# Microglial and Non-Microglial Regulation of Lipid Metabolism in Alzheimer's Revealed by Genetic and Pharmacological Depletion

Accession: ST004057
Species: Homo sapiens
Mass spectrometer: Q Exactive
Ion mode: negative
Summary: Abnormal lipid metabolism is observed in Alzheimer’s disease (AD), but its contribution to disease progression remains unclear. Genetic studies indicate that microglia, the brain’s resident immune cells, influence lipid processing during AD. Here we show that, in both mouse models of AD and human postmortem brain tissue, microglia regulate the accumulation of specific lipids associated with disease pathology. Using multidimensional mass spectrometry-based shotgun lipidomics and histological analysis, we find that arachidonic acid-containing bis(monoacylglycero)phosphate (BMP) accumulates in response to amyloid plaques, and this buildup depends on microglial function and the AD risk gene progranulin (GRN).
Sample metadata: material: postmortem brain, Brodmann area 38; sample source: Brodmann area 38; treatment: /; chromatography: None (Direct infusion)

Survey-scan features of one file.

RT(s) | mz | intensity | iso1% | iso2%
196 | 601.947 | 1.8e5 | - | -
196 | 676.437 | 1.8e5 | - | -
196 | 992.411 | 1.7e5 | - | -
196 | 918.655 | 1.4e5 | - | -
196 | 724.940 | 1.3e5 | - | -
196 | 578.909 | 1.3e5 | - | -
196 | 581.366 | 1.1e5 | - | -
196 | 770.499 | 8.9e4 | - | -
196 | 795.895 | 8.3e4 | - | -
196 | 711.898 | 8.0e4 | - | -
196 | 701.435 | 7.7e4 | - | -
197 | 642.940 | 1.2e6 | - | -
197 | 592.943 | 9.9e5 | - | -
197 | 692.936 | 9.8e5 | - | -
197 | 659.941 | 8.8e5 | - | -
197 | 842.925 | 6.5e5 | - | -
197 | 809.930 | 4.5e5 | - | -
197 | 626.945 | 4.4e5 | 39 | -
197 | 617.942 | 3.5e5 | - | -
197 | 558.950 | 3.2e5 | - | -
197 | 693.439 | 3.1e5 | - | -
197 | 876.423 | 3.1e5 | - | -
197 | 608.947 | 2.8e5 | - | -
197 | 575.941 | 2.7e5 | - | -
197 | 710.439 | 2.2e5 | - | -
197 | 708.931 | 1.9e5 | - | -
197 | 650.937 | 1.8e5 | - | -
197 | 734.935 | 1.8e5 | - | -
197 | 809.426 | 1.6e5 | - | -
197 | 833.923 | 1.5e5 | - | -
197 | 878.887 | 1.4e5 | - | -
197 | 826.553 | 1.2e5 | - | -
197 | 868.943 | 8.2e4 | - | -
197 | 593.403 | 7.8e4 | - | -
197 | 675.935 | 6.1e5 | - | -
197 | 690.939 | 1.9e5 | - | -
197 | 745.900 | 1.1e5 | - | -
198 | 891.918 | 2.1e5 | - | -
198 | 774.931 | 1.4e5 | - | -
198 | 957.915 | 1.1e5 | - | -
198 | 725.932 | 8.9e5 | 29 | -
198 | 775.928 | 6.9e5 | 26 | -
198 | 875.921 | 6.9e5 | - | -
198 | 892.922 | 4.8e5 | - | -
198 | 958.913 | 4.5e5 | - | -
198 | 717.935 | 3.8e5 | - | -
198 | 584.946 | 3.6e5 | - | -
198 | 767.931 | 3.1e5 | - | -
198 | 760.436 | 2.3e5 | - | -
198 | 861.887 | 1.6e5 | - | -
198 | 733.930 | 1.1e5 | - | -
198 | 742.437 | 1.0e5 | - | -
198 | 768.433 | 1.0e5 | - | -
198 | 618.443 | 9.2e4 | - | -
198 | 960.927 | 9.2e4 | - | -
198 | 609.448 | 8.5e4 | - | -
199 | 559.948 | 1.1e6 | - | -
199 | 825.925 | 6.5e5 | - | -
199 | 908.916 | 4.6e5 | - | -
199 | 625.938 | 4.1e5 | - | -
199 | 610.446 | 3.5e5 | - | -
199 | 793.431 | 3.2e5 | - | -
199 | 593.445 | 3.2e5 | - | -
199 | 992.914 | 3.1e5 | - | -
199 | 743.435 | 3.0e5 | - | -
199 | 941.913 | 2.6e5 | 59 | -
199 | 893.423 | 2.3e5 | - | -
199 | 867.924 | 1.9e5 | - | -
199 | 824.930 | 1.6e5 | - | -
199 | 595.910 | 1.6e5 | - | -
199 | 917.920 | 1.4e5 | - | -
199 | 780.944 | 1.4e5 | - | -
199 | 551.951 | 1.4e5 | - | -
199 | 961.879 | 1.4e5 | - | -
199 | 856.922 | 1.1e5 | - | -
199 | 843.928 | 9.0e4 | - | -
199 | 907.919 | 8.3e4 | - | -
199 | 609.944 | 1.2e6 | - | -
199 | 792.929 | 7.9e5 | - | -
199 | 808.924 | 4.1e5 | - | -
199 | 560.450 | 3.1e5 | - | -
199 | 926.419 | 2.3e5 | - | -
199 | 943.420 | 1.8e5 | - | -
199 | 575.952 | 1.8e5 | - | -
199 | 791.932 | 1.5e5 | - | -
199 | 761.894 | 1.5e5 | - | -
199 | 626.440 | 1.4e5 | - | -
199 | 990.916 | 1.4e5 | - | -
199 | 860.428 | 1.2e5 | - | -
199 | 966.910 | 1.1e5 | - | -
199 | 727.440 | 9.4e4 | - | -
200 | 759.933 | 5.4e5 | - | -
200 | 975.914 | 4.6e5 | 24 | -
200 | 634.943 | 2.5e5 | - | -
200 | 991.909 | 2.5e5 | - | -
200 | 976.415 | 2.2e5 | - | -
200 | 874.923 | 1.8e5 | - | -
200 | 983.911 | 1.7e5 | - | -
200 | 911.883 | 1.6e5 | - | -
200 | 924.920 | 1.5e5 | - | -
200 | 956.915 | 1.1e5 | - | -
200 | 925.917 | 6.1e5 | - | -
200 | 841.925 | 1.8e5 | - | -
200 | 678.902 | 1.5e5 | - | -
200 | 577.450 | 1.5e5 | - | -
200 | 628.906 | 1.4e5 | - | -
200 | 933.915 | 1.3e5 | - | -
200 | 918.826 | 9.8e4 | - | -
202 | 850.922 | 2.2e5 | - | -
202 | 883.919 | 1.8e5 | - | -
202 | 784.932 | 1.5e5 | - | -
202 | 695.903 | 1.2e5 | - | -
202 | 614.752 | 1.2e5 | - | -
202 | 844.885 | 1.2e5 | - | -
202 | 928.884 | 1.1e5 | - | -
202 | 892.420 | 9.3e4 | - | -
202 | 651.943 | 9.1e4 | - | -
203 | 676.942 | 3.4e5 | - | -
203 | 859.422 | 2.1e5 | 153 | -
203 | 994.875 | 1.4e5 | - | -
203 | 810.432 | 1.3e5 | - | -
203 | 993.416 | 1.2e5 | - | -
203 | 967.916 | 1.1e5 | - | -
203 | 585.448 | 1.1e5 | - | -
203 | 750.930 | 2.7e5 | - | -
203 | 909.418 | 2.2e5 | 90 | -
203 | 792.547 | 2.2e5 | - | -
203 | 959.415 | 2.0e5 | 94 | -
203 | 826.932 | 1.9e5 | - | -
203 | 974.912 | 1.6e5 | - | -
203 | 783.926 | 1.5e5 | - | -
203 | 678.459 | 1.1e5 | - | -
203 | 728.554 | 1.1e5 | - | -
203 | 968.936 | 1.1e5 | - | -
203 | 714.996 | 1.0e5 | - | -
203 | 621.284 | 1.0e5 | - | -
203 | 889.563 | 1.0e5 | - | -
203 | 659.445 | 9.9e4 | - | -
203 | 781.527 | 9.9e4 | - | -
203 | 970.931 | 9.7e4 | - | -
203 | 563.499 | 7.8e4 | - | -
203 | 723.511 | 7.8e4 | - | -
204 | 565.434 | 1.6e6 | 39 | 31
204 | 709.937 | 7.5e5 | - | -
204 | 667.938 | 3.1e5 | - | -
204 | 567.945 | 2.6e5 | - | -
204 | 741.936 | 2.3e5 | - | -
204 | 843.427 | 2.3e5 | - | -
204 | 900.919 | 1.8e5 | - | -
204 | 708.941 | 1.6e5 | - | -
204 | 728.899 | 1.6e5 | - | -
204 | 577.258 | 1.6e5 | - | -
204 | 678.398 | 1.2e5 | - | -
204 | 585.307 | 1.2e5 | - | -
204 | 593.868 | 1.1e5 | - | -
204 | 760.940 | 9.9e4 | - | -
204 | 906.514 | 9.6e4 | - | -
204 | 788.575 | 9.2e4 | - | -
204 | 840.527 | 8.4e4 | - | -
204 | 568.446 | 8.2e4 | - | -
204 | 942.918 | 3.8e5 | - | -
204 | 597.423 | 2.3e5 | 37 | -
204 | 817.928 | 2.2e5 | - | -
204 | 791.933 | 2.1e5 | - | -
204 | 876.927 | 1.4e5 | - | -
204 | 581.429 | 1.2e5 | - | -
204 | 934.655 | 1.1e5 | - | -
204 | 665.310 | 9.1e4 | - | -
204 | 766.509 | 8.9e4 | - | -
204 | 711.898 | 8.1e4 | - | -
205 | 566.518 | 1.0e5 | - | -
205 | 880.506 | 8.0e4 | - | -
206 | 792.546 | 1.9e5 | - | -
206 | 950.915 | 1.7e5 | - | -
206 | 781.513 | 9.4e4 | - | -
207 | 672.875 | 7.9e4 | - | -
208 | 797.542 | 8.5e4 | - | -
208 | 780.524 | 1.0e5 | - | -
208 | 844.556 | 1.0e5 | - | -
208 | 884.594 | 8.4e4 | - | -
209 | 778.895 | 1.2e5 | - | -
209 | 617.365 | 1.0e5 | - | -
209 | 629.368 | 9.3e4 | - | -
211 | 943.419 | 1.1e5 | - | -
211 | 604.358 | 1.1e5 | - | -
211 | 614.752 | 9.6e4 | - | -
211 | 752.506 | 9.5e4 | - | -
211 | 575.952 | 9.4e4 | - | -
211 | 810.558 | 2.6e5 | - | -
211 | 728.506 | 1.7e5 | - | -
211 | 808.660 | 1.5e5 | - | -
211 | 745.552 | 1.2e5 | - | -
211 | 678.459 | 1.2e5 | - | -
211 | 629.541 | 1.1e5 | - | -
211 | 877.620 | 1.0e5 | - | -
211 | 702.509 | 9.2e4 | - | -
211 | 795.529 | 9.0e4 | - | -
211 | 583.467 | 8.6e4 | - | -
211 | 726.365 | 8.4e4 | - | -
212 | 820.542 | 1.3e5 | - | -
212 | 915.580 | 1.1e5 | - | -
212 | 781.527 | 1.0e5 | - | -
212 | 759.495 | 8.6e4 | - | -
212 | 871.562 | 8.1e4 | - | -
212 | 803.535 | 7.8e4 | - | -
212 | 792.546 | 2.5e5 | - | -
212 | 722.447 | 1.6e5 | - | -
212 | 723.510 | 9.6e4 | - | -
212 | 630.535 | 8.7e4 | - | -
213 | 812.573 | 9.2e4 | - | -
213 | 760.941 | 8.1e4 | - | -
214 | 567.441 | 1.4e5 | - | -
214 | 593.868 | 1.5e5 | - | -
214 | 818.576 | 8.0e4 | - | -
215 | 791.549 | 2.0e5 | - | -
215 | 580.358 | 1.3e5 | - | -
215 | 769.528 | 1.1e5 | - | -
215 | 862.646 | 9.6e4 | - | -
215 | 773.989 | 7.8e4 | - | -
215 | 846.784 | 7.8e4 | - | -
215 | 728.899 | 1.0e5 | - | -
215 | 744.511 | 7.7e4 | - | -
216 | 741.010 | 8.8e4 | - | -
216 | 792.546 | 2.3e5 | - | -
216 | 758.928 | 8.0e4 | - | -
217 | 699.974 | 2.6e5 | 33 | -
217 | 698.464 | 1.6e5 | - | -
217 | 866.512 | 1.4e5 | - | -
217 | 717.520 | 1.1e5 | - | -
217 | 618.875 | 1.1e5 | - | -
217 | 566.518 | 1.0e5 | - | -
217 | 839.590 | 9.9e4 | - | -
217 | 857.460 | 8.5e4 | - | -
217 | 608.471 | 8.3e4 | - | -
217 | 918.826 | 8.1e4 | - | -
217 | 854.490 | 7.8e4 | - | -
217 | 593.565 | 9.3e4 | - | -
217 | 917.531 | 8.5e4 | - | -
217 | 802.510 | 8.3e4 | - | -
217 | 822.573 | 8.2e4 | - | -
217 | 936.929 | 7.8e4 | - | -
218 | 970.931 | 9.1e4 | - | -
218 | 724.426 | 8.7e4 | - | -
219 | 810.559 | 2.6e5 | - | -
221 | 792.547 | 2.3e5 | - | -
221 | 741.010 | 1.2e5 | - | -
222 | 678.458 | 1.3e5 | - | -
222 | 821.546 | 9.1e4 | - | -
222 | 780.524 | 1.4e5 | - | -
222 | 609.483 | 1.2e5 | - | -
222 | 772.981 | 8.1e4 | - | -
222 | 935.660 | 8.1e4 | - | -
223 | 936.930 | 8.9e4 | - | -
223 | 698.966 | 1.3e5 | - | -
224 | 788.574 | 1.1e5 | - | -
224 | 859.925 | 9.4e4 | - | -
224 | 754.532 | 9.2e4 | - | -
224 | 781.527 | 8.8e4 | - | -
224 | 854.490 | 1.1e5 | - | -
224 | 892.637 | 9.9e4 | - | -
225 | 834.480 | 1.8e5 | - | -
225 | 764.003 | 1.2e5 | - | -
225 | 581.868 | 1.1e5 | - | -
225 | 752.543 | 8.5e4 | - | -
225 | 724.426 | 8.1e4 | - | -
226 | 862.609 | 1.3e5 | - | -
226 | 667.938 | 1.1e5 | - | -
226 | 783.530 | 9.8e4 | - | -
226 | 804.548 | 8.9e4 | - | -
226 | 906.513 | 8.4e4 | - | -
226 | 991.909 | 1.1e5 | - | -
226 | 723.450 | 9.0e4 | - | -
226 | 842.497 | 8.5e4 | - | -
226 | 976.776 | 8.2e4 | - | -
227 | 893.529 | 1.2e5 | - | -
227 | 788.574 | 1.2e5 | - | -
227 | 629.368 | 9.5e4 | - | -
227 | 759.973 | 9.3e4 | - | -
227 | 685.538 | 9.3e4 | - | -
227 | 700.980 | 8.4e4 | - | -
227 | 610.446 | 9.8e4 | - | -
228 | 595.381 | 2.0e5 | - | -
228 | 809.930 | 9.6e4 | - | -
228 | 846.783 | 8.3e4 | - | -
228 | 566.518 | 8.3e4 | - | -
228 | 792.547 | 2.8e5 | - | -
228 | 714.996 | 1.2e5 | - | -
229 | 753.488 | 1.7e5 | 55 | -
229 | 908.529 | 1.2e5 | - | -
230 | 859.522 | 2.8e5 | - | -
230 | 793.551 | 1.6e5 | - | -
230 | 678.459 | 1.2e5 | - | -
230 | 773.486 | 9.8e4 | - | -
230 | 660.442 | 8.7e4 | - | -
230 | 580.860 | 8.1e4 | - | -
231 | 673.475 | 1.7e5 | - | -
231 | 776.935 | 1.3e5 | - | -
231 | 885.496 | 1.2e5 | - | -
231 | 809.662 | 1.2e5 | - | -
231 | 862.646 | 1.1e5 | - | -
231 | 584.946 | 8.6e4 | - | -
231 | 762.514 | 8.6e4 | - | -
231 | 752.004 | 2.4e5 | - | -
231 | 615.253 | 1.0e5 | - | -
231 | 723.510 | 9.3e4 | - | -
231 | 676.942 | 8.9e4 | - | -
231 | 854.490 | 7.9e4 | - | -
232 | 761.989 | 3.1e5 | - | -
232 | 859.926 | 8.6e4 | - | -
232 | 776.516 | 8.5e4 | - | -
233 | 681.467 | 1.1e5 | - | -
233 | 948.832 | 9.1e4 | - | -
233 | 647.611 | 1.4e5 | - | -
233 | 803.535 | 7.8e4 | - | -
234 | 786.559 | 2.7e5 | - | -
234 | 658.439 | 8.5e4 | - | -
234 | 550.515 | 1.8e5 | - | -
234 | 826.671 | 1.4e5 | - | -
234 | 788.573 | 1.1e5 | - | -
234 | 760.542 | 1.0e5 | - | -
234 | 798.557 | 8.9e4 | - | -
234 | 818.577 | 8.8e4 | - | -
235 | 587.366 | 1.7e5 | - | -
235 | 723.510 | 7.8e4 | - | -
235 | 860.630 | 1.3e5 | - | -
235 | 809.930 | 9.6e4 | - | -
235 | 979.556 | 9.6e4 | - | -
235 | 738.954 | 7.7e4 | - | -
236 | 792.547 | 2.5e5 | - | -
236 | 592.562 | 2.3e5 | 38 | -
236 | 678.398 | 1.5e5 | - | -
236 | 857.460 | 1.1e5 | - | -
236 | 868.595 | 1.0e5 | - | -
238 | 710.966 | 2.2e5 | - | -
238 | 760.481 | 1.9e5 | - | -
238 | 724.521 | 8.1e4 | - | -
238 | 806.491 | 2.7e5 | - | -
238 | 583.452 | 2.4e5 | - | -
239 | 817.496 | 1.6e5 | - | -
239 | 768.539 | 1.2e5 | - | -
